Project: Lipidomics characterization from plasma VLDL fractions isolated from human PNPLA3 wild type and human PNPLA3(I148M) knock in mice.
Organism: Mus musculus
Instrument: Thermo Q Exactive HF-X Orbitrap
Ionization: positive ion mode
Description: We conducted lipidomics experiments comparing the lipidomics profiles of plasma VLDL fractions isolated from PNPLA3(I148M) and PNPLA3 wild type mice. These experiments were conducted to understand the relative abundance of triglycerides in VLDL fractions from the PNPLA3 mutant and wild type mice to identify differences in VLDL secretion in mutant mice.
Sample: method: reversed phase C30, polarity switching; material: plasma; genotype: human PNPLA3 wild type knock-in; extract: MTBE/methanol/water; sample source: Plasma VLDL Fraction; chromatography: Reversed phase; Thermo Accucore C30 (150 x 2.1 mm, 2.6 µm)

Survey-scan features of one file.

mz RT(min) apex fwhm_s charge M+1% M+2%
266.1728 21.43 2.3e5 21 - - -
785.6823 21.43 2.2e5 4 - - -
619.5960 21.43 2.1e5 11 - - -
231.1201 21.43 1.9e5 11 - - -
931.7735 21.44 6.4e5 7 1 71 -
685.4365 21.44 3.9e5 16 - - -
226.0993 21.44 2.3e5 17 - - -
989.8622 21.44 2.2e5 11 - - -
226.1298 21.44 2.0e5 14 - - -
437.1934 21.44 2.0e5 13 - - -
841.7266 21.44 1.9e5 6 - - -
295.2492 21.44 1.8e5 15 - - -
257.1360 21.44 1.7e5 9 - - -
215.1255 21.46 6.2e5 24 - - -
367.3358 21.46 3.7e5 8 - - -
299.1098 21.46 3.6e5 19 - - -
215.0791 21.46 3.6e5 21 - - -
799.6507 21.46 2.8e5 7 - - -
283.2246 21.46 2.6e5 18 - - -
262.0503 21.46 2.1e5 10 - - -
761.6729 21.46 2.1e5 14 - - -
939.8218 21.46 1.7e5 3 - - -
350.2665 21.47 3.6e5 23 - - -
269.0646 21.47 3.3e5 35 - - -
589.6035 21.47 1.9e5 14 - - -
483.2722 21.47 1.8e5 13 - - -
1003.8496 21.47 1.7e5 5 - - -
385.2927 21.47 1.7e5 14 - - -
810.7556 21.48 7.9e5 6 1 56 -
251.1115 21.48 5.5e5 237 - - -
310.2352 21.48 5.4e5 27 - - -
376.3187 21.48 4.5e5 22 - - -
893.7579 21.48 4.2e5 8 1 76 -
413.2663 21.48 4.0e5 20 - - -
959.8402 21.48 3.1e5 11 1 61 -
341.1118 21.48 1.7e5 8 - - -
240.1148 21.50 5.5e5 39 - - -
978.8477 21.50 4.1e5 20 1 79 -
254.1245 21.50 3.2e5 38 - - -
591.5652 21.50 2.1e5 19 - - -
241.0957 21.51 2.3e5 20 - - -
725.6889 21.51 2.1e5 12 - - -
249.1556 21.51 1.8e5 13 - - -
693.5592 21.53 5.8e5 5 1 55 -
546.2855 21.53 3.4e5 54 - - -
942.8484 21.55 4.5e5 6 - - -
237.0959 21.55 4.3e5 23 - - -
430.3641 21.55 2.1e5 21 - - -
272.9697 21.56 1.8e5 13 - - -
931.7749 21.57 6.3e5 6 1 66 -
254.0941 21.57 5.2e5 203 - - -
344.2280 21.57 3.2e5 41 - - -
969.8613 21.57 2.8e5 5 - - -
997.8593 21.59 5.3e5 6 - - -
225.6995 21.59 5.0e5 12 - - -
858.7925 21.59 4.6e5 7 - - -
225.7059 21.59 3.9e5 12 - - -
717.7242 21.59 3.1e5 16 - - -
970.8591 21.59 2.8e5 4 - - -
388.2543 21.59 2.7e5 24 - - -
255.0853 21.59 2.6e5 37 - - -
773.7870 21.59 2.3e5 15 - - -
638.6275 21.59 2.2e5 12 - - -
791.6889 21.59 2.1e5 11 - - -
313.9963 21.59 1.9e5 20 - - -
1033.9133 21.60 7.1e5 4 1 55 -
923.7463 21.60 4.1e5 4 - - -
207.1602 21.60 4.1e5 81 - - -
225.9505 21.60 3.0e5 10 - - -
390.2979 21.60 2.8e5 20 - - -
425.3662 21.60 2.4e5 27 - - -
266.1474 21.60 2.4e5 18 - - -
239.1044 21.60 2.1e5 6 - - -
669.6292 21.60 2.0e5 22 - - -
255.1450 21.60 1.9e5 19 - - -
897.7317 21.62 9.0e5 5 1 64 30
932.8317 21.62 7.6e5 6 - - -
877.8866 21.62 5.5e5 3 - - -
997.8099 21.62 4.6e5 3 - - -
917.8296 21.62 4.2e5 6 - - -
202.1438 21.62 4.0e5 43 - - -
393.3327 21.62 3.9e5 11 - - -
229.1659 21.62 3.0e5 150 - - -
452.3584 21.62 2.7e5 4 - - -
301.1622 21.62 2.3e5 36 - - -
542.4269 21.62 2.0e5 21 - - -
325.1980 21.62 2.0e5 6 - - -
261.1961 21.62 1.7e5 11 - - -
943.8449 21.63 9.7e5 7 1 85 37
919.8465 21.63 9.5e5 6 1 53 -
219.4530 21.63 8.5e5 6 - - -
999.8701 21.63 7.2e5 6 - - -
918.8474 21.63 6.0e5 5 - - -
381.3517 21.63 5.4e5 10 - - -
359.1675 21.63 4.3e5 117 - - -
600.4686 21.63 2.9e5 27 - - -
785.6888 21.63 2.8e5 10 - - -
905.7598 21.63 2.7e5 3 - - -
740.6358 21.63 2.2e5 3 - - -
243.1816 21.63 2.2e5 38 - - -
265.2386 21.63 2.0e5 22 - - -
933.7868 21.65 3.6e5 3 - - -
859.7624 21.65 2.9e5 15 - - -
262.0503 21.65 2.8e5 10 - - -
212.9430 21.65 2.7e5 4 - - -
202.1381 21.65 2.7e5 109 - - -
295.2128 21.65 2.3e5 25 - - -
765.7196 21.65 2.3e5 22 - - -
453.3251 21.65 2.0e5 9 - - -
790.6866 21.66 6.7e5 100 - - -
331.1724 21.66 5.2e5 131 - - -
498.4004 21.66 5.1e5 267 - - -
207.1240 21.66 4.3e5 43 - - -
212.6919 21.66 3.4e5 4 - - -
205.1449 21.66 3.3e5 38 - - -
353.1548 21.66 3.3e5 39 - - -
293.2699 21.66 2.8e5 36 - - -
309.1303 21.66 2.8e5 15 - - -
265.1657 21.66 2.6e5 22 - - -
286.2377 21.66 2.5e5 18 - - -
227.1867 21.66 2.3e5 23 - - -
204.1595 21.66 2.0e5 24 - - -
253.1407 21.68 5.0e5 102 - - -
231.1592 21.68 4.7e5 12 - - -
212.1493 21.68 4.0e5 33 - - -
551.5036 21.68 4.0e5 6 - - -
294.1552 21.68 3.3e5 16 - - -
723.5136 21.68 3.1e5 7 - - -
248.1353 21.68 3.1e5 37 - - -
241.1295 21.68 3.0e5 35 - - -
373.1833 21.68 2.3e5 24 - - -
214.1802 21.68 2.1e5 8 - - -
301.4874 21.68 2.0e5 10 - - -
882.7941 21.69 6.7e5 3 1 72 -
290.2688 21.69 5.8e5 26 - - -
713.6559 21.69 4.2e5 19 - - -
300.2018 21.69 3.9e5 62 - - -
351.3298 21.69 3.7e5 16 - - -
319.2843 21.69 3.5e5 11 - - -
269.1721 21.69 3.4e5 13 - - -
265.2022 21.69 2.8e5 25 - - -
231.1351 21.69 2.7e5 38 - - -
689.6931 21.69 2.7e5 36 - - -
408.3322 21.69 2.7e5 29 - - -
381.1496 21.69 2.3e5 13 - - -
364.3053 21.69 1.9e5 9 - - -
287.2732 21.70 1.0e6 5 - - -
259.2419 21.70 8.7e5 6 - - -
215.1797 21.70 8.1e5 6 - - -
273.2575 21.70 7.7e5 4 - - -
293.2334 21.70 6.7e5 26 - - -
203.1795 21.70 6.5e5 5 - - -
229.1948 21.70 6.2e5 4 - - -
715.5485 21.70 5.5e5 5 - - -
338.2171 21.70 5.2e5 4 - - -
224.9337 21.70 4.9e5 13 - - -
227.1755 21.70 4.9e5 21 - - -
261.2423 21.70 4.7e5 11 - - -
244.2140 21.70 4.6e5 4 - - -
741.6318 21.70 4.2e5 4 - - -
201.1638 21.70 4.2e5 5 - - -
420.3320 21.70 4.0e5 10 - - -
219.0862 21.70 3.9e5 9 - - -
675.6589 21.70 3.8e5 25 - - -
268.1022 21.70 3.2e5 36 - - -
261.2576 21.70 2.8e5 4 - - -
263.1492 21.70 2.8e5 33 - - -
280.1761 21.70 2.7e5 13 - - -
745.7554 21.70 2.5e5 14 - - -
217.1202 21.70 2.3e5 11 - - -
251.1257 21.70 1.9e5 14 - - -
303.1800 21.72 1.0e6 9 - - -
247.2420 21.72 7.8e5 6 - - -
268.0143 21.72 7.5e5 140 - - -
233.2264 21.72 7.0e5 6 - - -
333.2998 21.72 6.7e5 18 - - -
336.3109 21.72 6.6e5 12 - - -
735.5486 21.72 6.5e5 7 1 53 -
352.3208 21.72 6.3e5 13 - - -
213.1962 21.72 5.4e5 207 - - -
895.8086 21.72 5.1e5 4 - - -
217.1951 21.72 5.1e5 5 - - -
263.1251 21.72 5.0e5 21 - - -
219.2106 21.72 4.9e5 6 - - -
224.9365 21.72 4.7e5 7 - - -
968.8850 21.72 4.4e5 13 - - -
329.2461 21.72 4.2e5 6 - - -
770.6455 21.72 4.1e5 4 - - -
261.1312 21.72 4.1e5 287 - - -
364.3422 21.72 3.9e5 93 - - -
510.4052 21.72 3.9e5 19 - - -
205.1952 21.72 3.8e5 5 - - -
235.1552 21.72 3.4e5 41 - - -
222.1713 21.72 3.2e5 6 - - -
717.7242 21.72 3.0e5 12 - - -
269.1971 21.72 2.9e5 22 - - -
940.8336 21.72 2.9e5 10 - - -
276.1192 21.72 2.8e5 29 - - -
249.1707 21.72 2.8e5 38 - - -
673.6969 21.72 2.8e5 33 - - -
283.2127 21.72 2.6e5 11 - - -
210.0986 21.72 2.5e5 14 - - -
313.2878 21.72 2.4e5 4 - - -
268.1399 21.72 2.3e5 17 - - -
240.1083 21.72 2.3e5 14 - - -
283.0802 21.72 2.2e5 12 - - -
283.1872 21.72 2.2e5 37 - - -
272.1855 21.72 1.8e5 12 - - -
573.9007 21.73 5.4e5 8 - - -
277.1281 21.73 4.5e5 13 - - -
569.9060 21.73 4.0e5 9 - - -
280.0966 21.73 3.8e5 42 - - -
214.2165 21.73 3.3e5 40 - - -
248.0454 21.73 3.0e5 37 - - -
619.5963 21.73 2.8e5 15 - - -
219.1452 21.73 2.6e5 15 - - -
245.2264 21.73 2.5e5 4 - - -
282.1175 21.73 2.3e5 33 - - -
281.1596 21.73 2.1e5 11 - - -
261.0658 21.73 2.0e5 10 - - -
747.5236 21.75 5.1e5 76 - - -
260.1353 21.75 3.3e5 51 - - -
934.8237 21.75 3.0e5 4 - - -
701.7289 21.75 2.6e5 11 - - -
255.1450 21.75 2.1e5 10 - - -
240.1453 21.75 1.8e5 11 - - -
571.4613 21.75 1.8e5 11 - - -
954.8473 21.76 6.7e5 11 1 83 -
935.8282 21.76 3.6e5 4 - - -
882.7597 21.78 6.2e5 5 - - -
722.5884 21.78 2.7e5 10 - - -
272.1550 21.78 2.3e5 8 - - -
577.5684 21.78 2.1e5 7 - - -
551.2410 21.78 2.0e5 6 - - -
365.1926 21.78 1.8e5 7 - - -
204.1241 21.78 1.7e5 8 - - -
1005.8588 21.79 7.9e5 11 - - -
250.1778 21.79 6.9e5 11 - - -
215.1256 21.79 4.5e5 8 - - -
297.1220 21.79 3.3e5 206 - - -
328.2543 21.79 3.2e5 5 - - -
215.0792 21.79 3.2e5 8 - - -
406.3292 21.79 3.1e5 9 - - -
748.5263 21.79 3.1e5 9 - - -
350.2666 21.79 3.0e5 6 - - -
409.3126 21.79 2.7e5 8 - - -
227.1004 21.79 2.6e5 7 - - -
965.0371 21.79 2.3e5 10 - - -
255.0750 21.79 2.3e5 11 - - -
248.1869 21.79 2.2e5 10 - - -
443.1834 21.79 2.1e5 6 - - -
443.3348 21.79 1.8e5 7 - - -
916.8338 21.81 9.2e5 14 1 65 -
255.1063 21.81 7.7e5 11 - - -
310.2353 21.81 4.8e5 8 - - -
275.1236 21.81 3.5e5 10 - - -
227.1867 21.81 1.7e5 4 - - -
409.2550 21.82 3.8e5 37 - - -
392.3136 21.82 2.7e5 10 - - -
839.7899 21.82 2.6e5 5 - - -
213.1099 21.82 2.5e5 6 - - -
299.1099 21.82 2.4e5 7 - - -
313.1167 21.82 2.1e5 7 - - -
735.6396 21.82 2.0e5 4 - - -
390.2980 21.82 2.0e5 9 - - -
345.1883 21.82 1.9e5 7 - - -
248.1242 21.82 1.8e5 9 - - -
1126.1207 21.82 1.7e5 5 - - -
413.2665 21.84 3.2e5 10 - - -
669.5597 21.84 3.1e5 4 - - -
858.7922 21.84 2.5e5 5 - - -
399.3084 21.84 2.5e5 6 - - -
207.0854 21.84 2.3e5 4 - - -
993.0690 21.84 2.1e5 8 1 66 -
1007.8652 21.84 1.9e5 6 - - -
961.8545 21.84 1.8e5 4 - - -
584.4744 21.84 1.7e5 6 - - -
408.3087 21.85 9.3e5 8 - - -
708.6102 21.85 9.2e5 9 - - -
395.3675 21.85 7.3e5 5 1 38 -
355.2818 21.85 5.8e5 8 - - -
371.2770 21.85 5.1e5 8 - - -
376.3186 21.85 3.6e5 11 - - -
374.3031 21.85 3.3e5 9 - - -
760.6660 21.85 3.3e5 8 - - -
393.3327 21.85 3.2e5 10 - - -
914.8186 21.85 3.1e5 4 - - -
679.5754 21.85 3.1e5 7 - - -
517.2567 21.85 3.0e5 9 - - -
337.1046 21.85 3.0e5 9 - - -
752.5209 21.85 2.9e5 10 - - -
367.3364 21.85 2.7e5 3 - - -
283.2245 21.85 2.3e5 8 - - -
785.6893 21.85 2.2e5 8 - - -
365.1360 21.85 2.2e5 6 - - -
430.3641 21.85 2.1e5 5 - - -
474.3905 21.87 7.1e5 266 - - -
978.8489 21.87 3.8e5 5 1 65 -
705.6375 21.87 3.3e5 11 - - -
1098.0903 21.87 1.9e5 10 - - -
262.0504 21.87 1.7e5 5 - - -
226.9515 21.88 2.7e5 15 - - -
944.8647 21.89 7.1e5 3 - - -
270.2428 21.89 5.4e5 20 - - -
354.3368 21.89 5.1e5 3 - - -
666.6590 21.91 9.9e5 38 - - -
645.6658 21.91 4.3e5 40 - - -
203.1391 21.91 4.0e5 5 - - -
369.3944 21.92 8.8e5 6 - - -
468.3900 21.92 7.6e5 667 - - -
271.2417 21.92 7.4e5 5 - - -
227.2117 21.92 5.8e5 15 - - -
963.9071 21.92 5.7e5 17 - - -
279.0931 21.92 5.6e5 7 - - -
209.1535 21.92 5.4e5 11 - - -
231.2107 21.92 5.4e5 5 - - -
271.2267 21.92 5.3e5 15 - - -
723.5130 21.92 4.2e5 10 - - -
384.3475 21.92 3.2e5 12 - - -
224.9333 21.94 1.1e6 8 - - -
255.2105 21.94 1.1e6 4 - - -
327.3041 21.94 8.7e5 5 - - -
493.4737 21.94 7.0e5 15 - - -
350.2979 21.94 5.7e5 10 - - -
333.1881 21.94 5.6e5 39 - - -
746.6460 21.94 4.1e5 5 - - -
380.3372 21.95 1.1e6 259 - - -
299.2732 21.95 1.0e6 5 - - -
229.1547 21.95 7.9e5 20 - - -
838.7868 21.95 6.9e5 7 - - -
690.9486 21.95 5.4e5 7 - - -
249.2574 21.95 5.2e5 6 - - -
231.1452 21.95 4.1e5 22 - - -
279.1064 21.95 3.8e5 92 - - -
686.6569 21.97 5.7e5 9 - - -
224.1757 21.97 4.9e5 24 - - -
281.1222 21.97 4.2e5 206 - - -
697.5807 21.98 1.0e6 9 - - -
681.4843 21.98 7.8e5 10 - - -
711.5475 21.98 7.5e5 10 1 73 -
392.2877 21.98 6.8e5 10 - - -
521.5052 21.98 5.9e5 25 - - -
265.0907 21.98 4.7e5 20 - - -
244.1908 22.00 1.1e6 67 - - -
683.6091 22.00 1.0e6 21 - - -
967.8807 22.00 8.0e5 12 - - -
713.6553 22.00 5.8e5 3 - - -
954.8486 22.00 5.6e5 6 1 76 -
213.1598 22.00 5.3e5 225 - - -
263.1252 22.00 5.1e5 6 - - -
261.2423 22.00 4.3e5 6 - - -
332.1490 22.00 4.0e5 7 - - -
231.0934 22.01 5.2e5 13 - - -
219.0863 22.01 3.3e5 18 - - -
251.1116 22.03 4.2e5 16 - - -
886.8229 22.04 5.4e5 6 1 67 -
243.1089 22.04 3.5e5 16 - - -
246.1013 22.04 3.0e5 16 - - -
313.9963 22.04 2.4e5 15 - - -
210.1603 22.04 2.2e5 16 - - -
975.8714 22.05 8.7e5 6 1 62 -
909.7900 22.05 6.3e5 6 1 65 -
362.1510 22.05 4.2e5 17 - - -
248.1354 22.05 2.3e5 16 - - -
261.1099 22.07 6.5e5 13 - - -
233.0787 22.07 3.1e5 13 - - -
232.1122 22.07 3.1e5 17 - - -
213.0983 22.07 2.9e5 16 - - -
875.7557 22.07 2.3e5 11 - - -
399.3083 22.07 2.2e5 13 - - -
204.1596 22.07 2.0e5 14 - - -
297.1672 22.07 1.8e5 11 - - -
928.8339 22.08 9.3e5 6 1 81 -
936.8413 22.08 7.1e5 7 1 82 -
254.0941 22.08 4.8e5 17 - - -
317.1569 22.08 3.3e5 15 - - -
415.2114 22.08 2.6e5 16 - - -
775.6709 22.08 2.1e5 3 - - -
949.8555 22.10 7.2e5 6 1 61 -
709.5875 22.10 5.1e5 6 1 57 -
722.5898 22.10 3.3e5 16 - - -
254.1246 22.10 3.3e5 16 - - -
299.1099 22.10 2.3e5 11 - - -
989.8669 22.10 1.9e5 8 - - -
283.1868 22.10 1.8e5 5 - - -
773.6888 22.11 9.0e5 20 1 50 -
883.7736 22.11 7.3e5 6 1 57 -
246.1279 22.11 3.9e5 18 - - -
376.3186 22.11 3.3e5 11 - - -
214.1300 22.11 2.5e5 16 - - -
771.6732 22.11 2.2e5 11 - - -
466.3768 22.11 1.9e5 11 - - -
415.3035 22.11 1.7e5 10 - - -
747.5236 22.13 5.7e5 15 1 46 -
237.0960 22.13 4.1e5 16 - - -
359.1678 22.13 3.9e5 18 - - -
276.1068 22.13 3.1e5 17 - - -
510.4054 22.13 3.0e5 14 - - -
275.1234 22.13 2.8e5 11 - - -
248.0455 22.13 2.6e5 13 - - -
